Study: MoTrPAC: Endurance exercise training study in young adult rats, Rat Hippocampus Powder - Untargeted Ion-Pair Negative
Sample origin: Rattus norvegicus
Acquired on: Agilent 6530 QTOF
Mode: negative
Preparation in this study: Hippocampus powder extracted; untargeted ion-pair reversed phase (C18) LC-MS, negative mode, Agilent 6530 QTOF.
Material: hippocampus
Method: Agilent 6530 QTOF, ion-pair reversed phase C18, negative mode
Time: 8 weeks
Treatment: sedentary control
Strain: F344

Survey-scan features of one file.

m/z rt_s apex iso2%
824.599 1004 1.6e3 -
417.322 1005 4.4e3 -
904.537 1005 1.3e3 -
544.281 1006 2.9e3 -
820.555 1006 2.2e3 -
511.016 1006 1.2e3 -
458.331 1009 3.3e3 -
875.548 1009 1.2e3 -
62.987 1009 1.2e3 -
793.578 1010 2.2e3 -
789.550 1010 1.6e3 -
793.538 1011 3.4e3 -
1083.023 1013 1.6e3 -
792.522 1013 1.6e3 -
748.573 1013 1.3e3 -
737.531 1014 1.4e3 -
929.526 1014 1.3e3 -
956.645 1015 1.5e3 -
1083.524 1016 2.2e3 -
1190.446 1016 2.0e3 -
328.198 1016 1.2e3 -
670.627 1017 2.1e3 -
613.383 1017 2.1e3 -
610.409 1017 1.7e3 -
653.595 1017 1.3e3 -
838.558 1017 1.2e3 -
1018.012 1018 2.9e3 -
494.330 1018 2.0e3 -
667.433 1018 1.3e3 -
775.589 1018 1.3e3 -
863.580 1019 1.3e3 -
834.584 1019 1.3e3 -
793.543 1020 3.2e3 -
870.570 1020 1.6e3 -
876.498 1020 1.3e3 -
639.400 1021 2.2e3 -
864.596 1021 1.5e3 -
898.611 1021 1.3e3 -
359.296 1022 4.0e3 -
507.280 1022 2.2e3 -
429.254 1022 1.8e3 -
360.299 1022 1.7e3 -
532.249 1023 5.4e3 -
529.273 1023 4.5e3 -
535.222 1023 3.9e3 -
756.501 1023 2.8e3 -
538.197 1023 2.1e3 -
734.505 1023 2.0e3 -
614.251 1023 1.8e3 -
636.423 1023 1.7e3 -
874.779 1023 1.4e3 -
620.201 1023 1.3e3 -
444.272 1023 1.2e3 -
649.527 1024 4.2e3 39
983.817 1024 3.8e3 -
613.559 1024 3.8e3 20
428.252 1024 3.7e3 -
425.277 1024 3.6e3 -
652.501 1024 2.9e3 -
895.771 1024 2.7e3 -
753.525 1024 2.2e3 -
465.176 1024 2.2e3 -
431.225 1024 2.2e3 -
1011.858 1024 1.8e3 63
873.773 1024 1.4e3 -
611.277 1024 1.3e3 -
1029.875 1025 3.2e3 64
510.254 1025 3.1e3 -
617.225 1025 1.9e3 -
513.229 1025 1.6e3 -
426.278 1026 1.9e3 -
958.969 1027 2.0e3 -
947.970 1028 2.2e3 -
789.548 1028 2.0e3 -
937.481 1028 1.9e3 -
572.313 1028 1.3e3 -
957.474 1028 1.2e3 -
886.585 1029 1.7e3 -
705.575 1029 1.6e3 -
748.582 1029 1.5e3 -
564.345 1030 4.9e3 -
957.971 1030 3.3e3 -
394.257 1030 3.1e3 -
1062.018 1030 1.7e3 -
391.284 1031 3.5e3 -
977.912 1031 1.9e3 42
1105.037 1031 1.6e3 -
783.551 1031 1.3e3 -
476.260 1031 1.3e3 -
813.593 1031 1.3e3 -
1116.511 1032 3.9e3 -
1095.023 1032 3.3e3 -
1159.496 1032 2.8e3 -
1116.027 1032 1.3e3 -
713.626 1032 1.3e3 -
1137.511 1032 1.2e3 -
1159.001 1033 1.8e3 -
957.633 1033 1.7e3 -
863.570 1033 1.4e3 -
340.210 1033 1.4e3 -
